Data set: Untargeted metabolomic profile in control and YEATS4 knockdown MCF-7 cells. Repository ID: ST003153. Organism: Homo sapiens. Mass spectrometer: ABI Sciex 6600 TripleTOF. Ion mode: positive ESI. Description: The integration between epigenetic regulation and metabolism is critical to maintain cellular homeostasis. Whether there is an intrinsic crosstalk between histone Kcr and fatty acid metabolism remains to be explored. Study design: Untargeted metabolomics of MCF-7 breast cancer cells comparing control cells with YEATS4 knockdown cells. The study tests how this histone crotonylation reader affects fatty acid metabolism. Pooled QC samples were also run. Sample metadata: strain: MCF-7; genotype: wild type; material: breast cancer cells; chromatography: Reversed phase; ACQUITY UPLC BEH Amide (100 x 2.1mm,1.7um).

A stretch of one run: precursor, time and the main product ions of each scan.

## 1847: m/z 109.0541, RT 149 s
81.047 100
41.041 50
54.032 50
69.044 50
82.044 50
41.971 43
43.046 43
45.943 43
48.048 43
55.029 43
58.987 43
61.993 43
62.972 43
65.040 43
68.048 43
70.990 43
71.932 43
78.992 43

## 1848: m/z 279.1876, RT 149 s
149.029 100
57.070 11
201.048 10
120.084 9
121.032 2

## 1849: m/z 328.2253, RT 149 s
149.028 100
57.071 39
180.067 31
254.149 31
98.988 23
136.069 23
138.058 23
156.069 23
184.141 23
198.078 23
208.140 23
310.214 23
70.033 16
86.095 16
89.062 16
120.078 16
140.073 16
167.110 16

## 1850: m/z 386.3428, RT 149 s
85.030 100
136.067 37
386.337 28
327.261 14
60.081 6
144.104 6
95.088 5
71.087 4
83.089 4
225.224 4
97.105 2
109.101 2
121.069 2
123.119 2
184.139 2
243.243 2

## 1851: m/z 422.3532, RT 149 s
184.076 100
85.034 56
125.007 42
386.354 42
86.096 28
136.066 28
57.071 14
65.927 14
95.089 14
115.009 14
119.015 14
135.084 14
166.065 14
179.123 14
223.103 14
285.905 14
295.970 14
327.249 14

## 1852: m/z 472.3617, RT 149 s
472.364 100
136.062 23
422.345 18
85.032 14
107.087 14
60.082 9
91.056 9
93.073 9
119.089 9
121.109 9
133.113 9
155.033 9
413.279 9
67.057 5
81.074 5
95.092 5
108.089 5
109.104 5

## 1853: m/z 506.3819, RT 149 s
506.380 100
104.112 27
86.104 9
181.036 9
472.358 9
78.931 4
115.861 4
125.003 4
184.070 4
186.219 4
189.098 4
195.006 4
214.055 4
240.123 4
244.114 4
265.129 4
275.116 4
312.277 4

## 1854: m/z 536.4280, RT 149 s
536.430 100
281.057 97
415.044 27
147.071 19
221.090 18
104.112 14
181.036 14
73.051 11
184.080 11
223.074 11
326.982 11
341.028 11
503.119 11
240.106 7
506.396 7
135.089 4
136.067 4
149.046 4

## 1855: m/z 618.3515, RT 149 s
136.066 100
536.424 70
281.064 23
311.272 23
415.058 23
503.119 23
129.983 11
136.980 11
147.042 11
184.081 11
212.247 11
218.945 11
249.004 11
271.119 11
302.327 11
315.906 11
319.186 11
465.762 11

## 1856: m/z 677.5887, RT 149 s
184.078 100
677.592 30
136.064 3
331.168 3
429.180 3

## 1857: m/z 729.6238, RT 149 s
184.076 100
729.631 27
677.599 6
711.636 4

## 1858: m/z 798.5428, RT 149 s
136.064 100
184.087 15
729.623 15
434.917 7
466.263 7
663.490 7
711.591 7
68.928 4
93.103 4
121.971 4
136.877 4
172.016 4
212.190 4
225.802 4
232.182 4
260.912 4
294.871 4
297.845 4

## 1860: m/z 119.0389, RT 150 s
65.013 100
119.038 65
92.028 52
67.032 39
42.037 26
50.967 26
59.050 26
40.022 13
43.053 13
53.983 13
77.016 13
83.926 13
93.049 13
100.046 13
44.972 11
45.996 11
47.984 11
52.924 11

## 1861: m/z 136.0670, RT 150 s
119.040 100
136.067 36
92.028 15
94.042 7
67.031 6
109.054 3
65.015 3

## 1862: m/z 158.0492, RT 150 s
119.040 100
136.066 24
92.028 13
94.044 4
109.054 4
67.031 3
65.013 2

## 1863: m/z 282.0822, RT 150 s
136.067 100
223.988 39
210.058 26
62.983 13
80.952 13
87.050 13
108.049 13
158.049 13
176.054 13
219.114 13
220.126 13
253.148 13
282.083 13
185.909 11
186.807 11
190.216 11
193.203 11
199.066 11

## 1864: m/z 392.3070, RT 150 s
44.051 100
149.029 56
136.067 42
150.023 28
46.069 14
57.057 14
71.087 14
80.943 14
86.078 14
97.049 14
98.988 14
108.133 14
158.130 14
201.010 14
205.176 14
233.860 14
238.981 14
259.953 14

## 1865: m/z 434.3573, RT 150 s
434.358 100
125.002 17
86.099 17
184.080 16
60.082 6
71.075 1
166.072 1
85.107 1
43.057 1
69.076 1
97.103 1
98.985 1
104.110 1

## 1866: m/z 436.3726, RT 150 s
436.369 100
125.002 21
434.352 19
184.078 17
86.099 12
60.083 8
71.073 1
136.062 1
166.070 1
87.106 1
98.988 1
186.085 1
344.961 1

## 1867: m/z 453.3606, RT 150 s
436.378 100
435.351 49
136.066 24
184.078 14
85.030 7
86.099 7
125.003 7
322.265 7
113.870 4
118.860 4
137.066 4
146.984 4
183.120 4
207.000 4
209.175 4
210.142 4
215.134 4
226.195 4

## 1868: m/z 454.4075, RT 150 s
454.404 100
85.032 52
323.257 9
395.342 9
436.355 9
60.082 7
136.064 4
144.111 4
293.305 4
311.225 4
340.270 4
435.345 4
69.067 2
71.087 2
83.094 2
95.091 2
96.925 2
97.074 2

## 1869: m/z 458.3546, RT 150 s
399.275 100
458.349 55
454.404 45
136.066 41
86.099 26
60.082 6
85.033 6
125.010 6
137.067 6
146.978 6
150.066 6
184.074 6
195.203 6
202.864 6
229.905 6
292.920 6
297.168 6
320.743 6

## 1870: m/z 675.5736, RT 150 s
184.080 100
675.567 18
399.280 6
104.110 4

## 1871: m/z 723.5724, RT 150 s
723.570 100
664.497 20
184.085 8
540.490 8
675.570 6
86.099 4
260.833 4
83.017 2
116.875 2
168.174 2
392.140 2
425.317 2
458.331 2
485.992 2
497.053 2
518.504 2
553.308 2
576.653 2

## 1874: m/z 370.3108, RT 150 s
85.030 100
107.063 32
136.064 32
80.050 16
123.095 16
137.066 16
144.109 16
167.141 16
331.977 16
47.027 8
55.922 8
60.083 8
79.039 8
79.879 8
88.002 8
99.064 8
109.104 8
110.076 8

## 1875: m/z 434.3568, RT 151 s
434.358 100
125.002 20
86.099 17
184.080 16
60.082 5
71.074 1
166.069 1
69.073 1

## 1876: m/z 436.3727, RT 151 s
436.372 100
184.076 17
125.002 15
86.099 15
434.355 13
60.082 6
185.086 2
166.069 2
71.075 1
104.108 1
136.067 1
393.218 1

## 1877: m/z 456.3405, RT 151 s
397.261 100
436.375 48
86.098 17
125.003 7
136.069 5
146.988 5
85.029 4
184.083 3
193.162 3
282.080 3
421.211 3

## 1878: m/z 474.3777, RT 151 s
136.066 100
474.376 33
85.029 14
397.267 14
84.083 10
105.073 7
122.070 7
133.108 7
439.363 7
135.951 3
136.847 3
144.102 3
146.073 3
147.117 3
155.827 3
159.059 3
166.094 3
169.019 3

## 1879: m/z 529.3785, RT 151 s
122.073 100
408.309 27
136.066 3
470.305 3
529.380 3
81.050 2
474.376 2

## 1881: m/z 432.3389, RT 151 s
432.339 100
184.078 41
86.096 22
125.005 20
60.082 6
133.092 6
71.075 4
95.089 4
109.102 4
136.067 4
289.050 4
89.063 2
132.873 2
137.169 2
146.037 2
166.072 2
172.079 2
179.110 2

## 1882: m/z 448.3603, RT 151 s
448.367 100
85.029 34
95.086 16
184.078 8
144.107 7
60.082 7
86.098 7
93.072 6
125.003 5
81.073 4
109.104 4
157.057 4
79.055 3
136.067 3
147.122 3
389.279 3
432.342 3
55.055 2

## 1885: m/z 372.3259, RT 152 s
85.030 100
372.324 14
60.083 10
313.251 7
211.221 3

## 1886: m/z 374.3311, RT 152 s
85.030 100
372.321 52
374.330 13
86.031 10
87.034 10
211.213 10
313.249 10
57.070 8
95.088 8
144.107 8
60.084 5
136.066 5
157.084 5
211.015 5
223.013 5
283.028 5
315.264 5
71.070 3

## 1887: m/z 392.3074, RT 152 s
44.050 100
136.066 10
149.029 10
150.029 10
156.080 10
162.954 10
41.961 5
43.946 5
76.962 5
86.014 5
87.030 5
97.103 5
98.985 5
110.041 5
142.040 5
146.025 5
158.199 5
222.116 5

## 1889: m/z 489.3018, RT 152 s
428.391 100
85.032 41
369.287 19
60.085 6
80.906 6
89.063 6
107.083 6
136.061 6
151.054 6
158.015 6
211.172 6
215.196 6
241.124 6
258.076 6
267.284 6
313.162 6
343.042 6
365.943 6

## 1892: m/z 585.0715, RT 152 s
508.400 100
417.048 59
549.111 19
96.925 18
340.997 13
416.061 13
104.112 8
285.005 8
240.112 5
297.983 5
305.028 5
359.005 5
374.045 5
395.060 5
527.106 5
56.889 3
115.139 3
121.117 3

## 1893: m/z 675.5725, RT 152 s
184.080 100
675.563 18
86.099 3
125.005 3
104.111 2
417.051 2
456.345 2
657.563 2

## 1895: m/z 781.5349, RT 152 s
184.080 100
703.598 73
723.566 44
722.493 14
262.062 13
64.941 4
86.103 4
146.988 4
200.839 4
598.502 4
664.504 4
685.601 4
721.504 4

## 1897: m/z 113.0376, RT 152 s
96.011 100
70.030 79
40.021 52
43.019 35
42.034 32
68.015 18
53.005 13
95.029 12
44.015 7
54.041 5
67.031 5
80.056 5
41.029 2
41.910 2
69.000 2
76.062 2
84.068 2
86.065 2

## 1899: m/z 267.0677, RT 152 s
113.039 100
70.032 13
96.010 10
135.020 10
137.072 10
73.029 7
98.986 7
115.039 7
136.072 7
57.031 3
61.015 3
68.010 3
69.035 3
87.048 3
94.064 3
95.026 3
98.065 3
177.126 3

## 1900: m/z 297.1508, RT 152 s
123.081 100
124.089 18
238.106 15
122.079 11
144.053 11
120.088 7
136.064 7
138.106 7
156.046 7
235.097 7
252.206 7
271.274 7
280.122 7
281.064 7
57.053 4
80.030 4
81.048 4
86.031 4

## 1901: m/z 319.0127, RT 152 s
150.990 100
110.975 60
98.978 48
223.007 36
123.080 24
136.066 24
144.055 24
168.995 24
211.006 24
56.967 12
70.896 12
107.981 12
109.098 12
112.045 12
112.990 12
152.986 12
157.013 12
160.158 12

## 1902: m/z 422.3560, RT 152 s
422.354 100
184.080 23
125.002 21
86.098 20
60.084 5
96.926 3
151.019 3
223.137 3
71.076 2
99.088 2
103.953 2
123.120 2
135.081 2
136.066 2
137.087 2
166.067 2
179.107 2
187.949 2

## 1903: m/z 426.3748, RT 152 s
426.375 100
85.030 89
60.082 13
367.299 7
144.104 5
265.257 3
83.086 2
247.253 2

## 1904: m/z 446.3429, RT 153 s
426.372 100
85.030 36
446.349 11
367.305 10
60.081 5
71.089 3
109.105 3
136.066 3
144.099 3
247.251 3
265.264 3
283.207 3

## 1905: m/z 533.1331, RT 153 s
289.053 100
87.982 5
416.919 5
446.346 5
83.911 3
125.148 3
136.064 3
143.001 3
144.030 3
165.922 3
219.224 3
219.941 3
239.088 3
240.045 3
246.057 3
283.820 3
288.165 3
302.671 3

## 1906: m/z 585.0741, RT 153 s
549.091 100
417.051 97
340.994 43
96.925 30
416.044 30
289.051 18
297.988 18
305.016 18
395.062 18
136.067 12
208.941 12
285.020 12
320.355 12
374.045 12
419.407 12
59.022 6
89.040 6
135.005 6

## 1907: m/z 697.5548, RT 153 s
697.557 100
638.474 56
514.467 14
86.099 10
417.039 4
549.104 4
146.942 2
149.143 2
165.915 2
233.780 2
314.895 2
339.773 2
340.989 2
344.804 2
373.094 2
389.279 2
416.052 2
419.157 2

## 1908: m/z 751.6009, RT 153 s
751.599 100
697.542 54
638.470 37
692.526 21
508.283 8
514.474 8
568.542 8
52.015 4
71.894 4
86.099 4
184.051 4
198.197 4
267.057 4
365.258 4
392.864 4
430.182 4
446.283 4
450.011 4

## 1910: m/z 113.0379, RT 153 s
96.012 100
70.030 93
42.037 31
40.020 24
68.014 20
43.020 12
113.039 10
44.014 7
53.003 7
95.032 7
41.028 3
67.034 3

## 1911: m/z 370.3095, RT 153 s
85.030 100
370.309 19
60.083 8
96.008 5
139.117 5
144.104 5
209.198 5
311.230 5
70.033 3
83.085 3
97.102 3
109.105 3
191.183 3
255.160 3

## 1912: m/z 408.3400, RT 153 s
408.346 100
86.098 44
125.002 43
184.080 33
60.081 9
166.069 2
370.306 2
71.073 1
98.986 1
45.033 1
56.050 1
85.030 1
136.066 1
180.118 1
191.078 1
208.103 1
253.124 1

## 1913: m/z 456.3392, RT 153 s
397.264 100
408.335 67
456.336 18
184.078 17
86.100 13
125.005 10
71.074 8
166.065 5
45.049 3
60.083 3
98.989 3
136.071 3
145.071 3
146.979 3
343.040 3
347.736 3
362.984 3
387.673 3

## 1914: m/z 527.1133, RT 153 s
395.071 100
397.261 36
211.009 27
263.019 27
283.044 27
89.058 18
136.064 18
223.019 18
235.009 18
339.048 18
355.073 18
86.102 9
98.981 9
149.995 9
170.996 9
244.068 9
270.908 9
289.048 9

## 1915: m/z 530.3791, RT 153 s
471.302 100
530.380 42
86.096 17
149.028 17
209.094 13
56.968 8
113.136 8
120.975 8
122.072 8
123.078 8
174.059 8
304.204 8
400.183 8
71.088 4
98.988 4
111.124 4
114.032 4
136.069 4

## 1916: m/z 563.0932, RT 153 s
395.065 100
527.116 69
319.008 33
283.025 27
263.016 11
337.015 11
125.082 8
223.009 8
235.018 8
301.048 8
394.063 8
437.068 8
471.305 8
521.273 8
530.387 8
545.117 8
82.921 4
113.039 4

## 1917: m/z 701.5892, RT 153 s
184.080 100
701.587 12

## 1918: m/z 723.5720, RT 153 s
723.563 100
184.080 93
701.594 37
664.497 33
540.490 6
683.579 4
86.099 3

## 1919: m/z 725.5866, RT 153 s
725.590 100
666.509 32
723.574 23
542.515 10
664.479 10
665.501 2
86.098 2
540.503 2
184.080 1

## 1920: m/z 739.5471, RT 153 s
739.546 100
725.590 93
680.463 42
666.509 40
184.074 8
542.518 8
598.516 8
86.098 4
150.924 4
162.977 4
199.976 4
222.038 4
255.118 4
267.059 4
362.872 4
411.185 4
413.491 4
429.285 4

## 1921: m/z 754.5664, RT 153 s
754.565 100
184.076 16
739.539 16
695.484 13
571.498 10
680.471 10
146.984 7
404.979 7
510.297 7
40.017 3
86.098 3
104.111 3
219.997 3
317.707 3
452.121 3
510.929 3
525.385 3
530.154 3

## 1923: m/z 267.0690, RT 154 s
136.064 100
135.023 40
137.068 40
73.031 20
81.042 20
98.990 20
101.061 20
103.033 20
105.956 20
109.888 20
124.016 20
166.056 20
177.068 20
181.140 20
196.003 20
207.081 20
223.797 20
237.294 20

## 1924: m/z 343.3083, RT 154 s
240.241 100
98.925 4
183.179 4
95.089 3
150.992 3
85.103 2
100.039 2
109.102 2
136.064 2

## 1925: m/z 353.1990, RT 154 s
275.221 100
240.237 86
72.081 10
353.198 10
95.087 5
129.988 5
136.074 5
137.064 5
154.100 5
183.175 5
194.906 5
202.024 5
230.144 5
232.920 5
237.104 5
249.193 5
274.049 5
320.285 5

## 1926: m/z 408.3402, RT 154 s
408.340 100
125.004 35
86.099 32
184.082 22
60.082 8
166.069 3
71.074 2
98.988 1

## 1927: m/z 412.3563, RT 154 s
408.335 100
85.028 47
86.099 18
125.004 12
60.083 7
184.078 7
83.089 5
360.165 5
56.049 3
67.057 3
71.088 3
136.064 3
233.233 3
333.153 3
353.303 3

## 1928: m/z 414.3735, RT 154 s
85.032 100
414.374 65
279.110 15
136.069 8
355.295 6
60.083 5
371.256 5
412.351 5
144.106 4
253.258 4
271.269 4
83.091 2
97.102 2
109.102 2
235.255 2

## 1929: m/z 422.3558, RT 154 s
422.351 100
125.002 43
184.080 28
86.098 22
414.377 9
60.085 5
223.141 5
71.077 4
85.036 4
136.066 4
166.069 3
179.108 3
69.100 1
81.071 1
87.102 1
95.087 1
128.870 1
134.868 1

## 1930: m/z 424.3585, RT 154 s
85.030 100
424.352 94
422.363 47
60.081 18
86.098 15
144.106 15
69.073 11
125.007 11
97.103 7
165.132 7
184.087 7
57.054 4
81.076 4
83.089 4
87.075 4
91.057 4
95.085 4
107.086 4

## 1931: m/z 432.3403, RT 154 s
432.342 100
184.084 27
86.102 23
125.000 11
424.364 9
60.083 5
67.057 3
85.032 3
97.102 3
166.067 3
185.040 3
82.925 2
83.089 2
89.066 2
102.069 2
111.117 2
123.120 2
133.094 2

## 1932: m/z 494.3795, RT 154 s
494.378 100
104.110 16
322.363 9
86.099 7
432.351 7
44.052 5
184.082 5
240.110 5
340.372 5
476.380 4
60.084 3
125.005 3
166.070 3
181.036 3
72.080 1
78.063 1
80.945 1
107.966 1

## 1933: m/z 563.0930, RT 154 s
395.063 100
527.120 64
494.381 39
319.013 37
283.035 28
110.976 11
211.019 11
413.065 11
545.143 11
51.035 6
104.114 6
149.938 6
150.988 6
184.089 6
184.925 6
223.007 6
243.763 6
248.984 6

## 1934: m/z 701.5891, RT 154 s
184.080 100
701.591 14
